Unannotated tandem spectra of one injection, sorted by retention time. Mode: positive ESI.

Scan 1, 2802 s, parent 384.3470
strong (>30%): 356.7000
medium (5-30%): 58.9810 338.3310 56.9800 102.0940
weak (<5%): 201.9861 97.0780 321.1500 85.0750 68.9550 81.0611 303.1760 243.0911 71.9561

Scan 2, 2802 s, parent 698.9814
strong (>30%): 239.0890 225.0140 296.0121 221.0890 148.9760 295.0161 299.1801 167.0051 240.1550 370.1190 300.0800
medium (5-30%): 222.0860 635.0070 556.9960

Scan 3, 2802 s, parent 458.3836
strong (>30%): 88.0860 127.0600 308.1691 102.1420 203.1921
medium (5-30%): 181.0811 73.9991 199.1030 123.0270 70.9841 257.1561 315.1050 165.1980 57.0031

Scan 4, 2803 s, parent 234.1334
strong (>30%): 217.0770 173.0031 111.0660 155.0460
medium (5-30%): 101.1360 42.9371 199.0630 82.9670 129.1061 54.9400 89.1170 56.9930 206.0700 84.9491

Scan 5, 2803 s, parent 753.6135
strong (>30%): 184.0871
medium (5-30%): 185.0930 186.0080
weak (<5%): 524.4471 570.6030 124.8920 696.4431 104.1081 570.2820 572.4141 642.4301 510.5341

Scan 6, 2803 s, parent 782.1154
strong (>30%): 184.0051
medium (5-30%): 88.0810 185.1240 585.9601 554.0441
weak (<5%): 511.9001 553.7111 526.6470 89.0640 314.1780 527.2590 146.9630 552.7690 600.5610

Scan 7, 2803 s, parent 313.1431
strong (>30%): 139.0630 203.0970 90.9871 121.1301 149.0301 91.9600 54.9341
medium (5-30%): 81.0190 56.9530 70.9700 225.0530 185.1640 227.1130 92.9720

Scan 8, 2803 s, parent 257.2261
strong (>30%): 57.0131 95.1020 68.9480 210.9800 71.0421 109.0720
medium (5-30%): 97.0070 85.0640 182.9430 123.1491 201.0990 147.0320 172.9810 54.9950

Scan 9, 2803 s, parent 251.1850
strong (>30%): 58.9840 235.2181 234.0490 196.1340 149.9481
medium (5-30%): 60.0300 56.9260 223.9560 95.0600 163.0911 100.9790 120.9670 88.1231 153.9970

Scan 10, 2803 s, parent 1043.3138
strong (>30%): 552.9790 525.9100 426.8820 510.8650
medium (5-30%): 469.0570 584.9520 384.9600 400.7700 557.9120 699.0641 441.8061 356.8940 467.8090 441.0130

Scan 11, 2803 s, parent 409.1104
strong (>30%): 271.0231 57.0070 352.7641 228.8661 236.1020 97.0920 202.1440 264.9701 203.1030 109.1081 257.0921 359.0880 194.0951 144.9430

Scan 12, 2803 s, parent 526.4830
strong (>30%): 476.3201 375.7040 133.0200 102.0150 334.7550 184.1151 88.9920 385.2881 401.0670 476.8111 327.3900 426.0921 285.3461
medium (5-30%): 327.0160

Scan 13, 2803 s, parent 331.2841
strong (>30%): 98.9881
medium (5-30%): 72.9200 56.9270 91.0991 95.0620 117.0811 81.0780 54.9840 84.9860 91.9411 149.1360 149.9470 123.0211 119.1080

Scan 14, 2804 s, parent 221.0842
strong (>30%): 149.0600
medium (5-30%): 91.0600 73.0130 92.9670 208.9950 75.0101 177.0181 121.0531 56.9980
weak (<5%): 44.9020 135.0700 95.0700 88.9971 166.9170

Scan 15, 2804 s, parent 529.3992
strong (>30%): 102.0721 184.0181 103.0930
medium (5-30%): 104.0930 511.3800
weak (<5%): 85.0781 86.0910 452.1071 88.0871 450.0901 229.1160 458.4231 146.9190 493.8300

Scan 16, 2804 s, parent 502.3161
strong (>30%): 88.0790
medium (5-30%): 73.9270 308.7161 308.2251 102.0710 133.0730 402.0771 159.0450 391.4261 121.1100
weak (<5%): 88.9500 318.7401 335.1451 443.2600

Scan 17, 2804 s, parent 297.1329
strong (>30%): 227.0280 225.0130 54.9971
medium (5-30%): 91.0500 72.8920 56.9310 228.9940 70.9870 283.0270 68.9880 97.1020 93.0631 82.9670 281.0781

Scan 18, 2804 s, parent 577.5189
strong (>30%): 95.1011 81.0340 83.0770 71.0430 109.0990 67.0360 97.1030 265.2340 123.1260 239.1400 85.0630 121.1101
medium (5-30%): 247.1490 68.9830

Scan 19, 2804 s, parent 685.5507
strong (>30%): 570.7670 570.4060 359.9610
medium (5-30%): 430.1230 225.1260 358.7631 667.6060 299.8370 625.2601 102.0701 537.1551 354.9600 649.3970 341.8730

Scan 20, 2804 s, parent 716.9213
strong (>30%): 511.9460 385.7791 427.7040 469.8510 579.9860 606.9880 426.8040 484.7630 543.8570 384.9070
medium (5-30%): 564.9930 400.6711 592.9550 516.0341

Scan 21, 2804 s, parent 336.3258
strong (>30%): 95.0581 242.0210 110.9730 123.1090 100.0311 294.1261 85.0740 89.1160 109.0841 97.0741 259.1070 149.0431 205.0571 101.9511

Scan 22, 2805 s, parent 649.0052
strong (>30%): 548.9970 440.8420 398.7921
medium (5-30%): 380.9431 506.8730 497.7620 482.9180 422.9570 355.8271 479.7890 525.0320 371.7940 352.9160 382.8410

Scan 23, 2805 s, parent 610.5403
strong (>30%): 355.1000
medium (5-30%): 238.9720 285.0640 298.9460 221.0380 431.2771 426.7471 575.3850 102.0140 372.7761 90.9160 488.7820 575.7051 414.9570

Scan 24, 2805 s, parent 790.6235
strong (>30%): 184.0720
medium (5-30%): 185.0390 185.9281 141.9341 88.1231
weak (<5%): 731.7761 731.2151 96.9621 732.2891 276.2350 549.3650 565.1761 132.9080 527.2540

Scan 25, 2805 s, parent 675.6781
strong (>30%): 369.3420 552.0790 383.8860 467.9090 509.8560 425.7040
medium (5-30%): 524.8680 184.0530 398.8190 355.6910 482.9030 440.7120 399.6880 397.9400

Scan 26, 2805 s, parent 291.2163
strong (>30%): 120.9761 56.9530 197.0660
medium (5-30%): 273.1620 105.0261 59.0250 123.1021 95.0210 151.0041 245.0950 97.0240 147.1320 83.0351 212.9140

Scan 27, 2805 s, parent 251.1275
strong (>30%): 58.9841
medium (5-30%): 149.0251 99.0021 233.0930 56.9710 119.9750 94.9981
weak (<5%): 152.9130 105.0360 191.1580 163.0480 195.0860 174.9340 121.1171

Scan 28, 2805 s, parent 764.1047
strong (>30%): 102.1200
medium (5-30%): 620.8990 512.6750 454.7850 680.2010
weak (<5%): 498.2470 483.8711 399.3210 645.5460 538.9740 437.7591 553.2570 286.3530 694.8790

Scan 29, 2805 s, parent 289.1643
strong (>30%): 99.0640 57.0011 161.0050
medium (5-30%): 120.9991 271.1090 94.9980 147.1210 177.0461 54.9920 109.0721 125.0880 123.0620 71.0911 135.0680

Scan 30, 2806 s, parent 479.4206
strong (>30%): 142.0070 88.0831 372.1161
medium (5-30%): 223.0640 224.9781 301.0771 227.0530 222.0520 149.0110 228.1270 150.0820 296.8351 150.9830 224.0391

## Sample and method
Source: Homo sapiens
Instrument: Orbitrap Eclipse
Material: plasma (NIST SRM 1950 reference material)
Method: MS/MS in quadrupole linear ion trap
Dataset: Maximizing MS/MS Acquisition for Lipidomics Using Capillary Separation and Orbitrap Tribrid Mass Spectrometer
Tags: lipidomics, nanoLC, tribrid instrument
Repository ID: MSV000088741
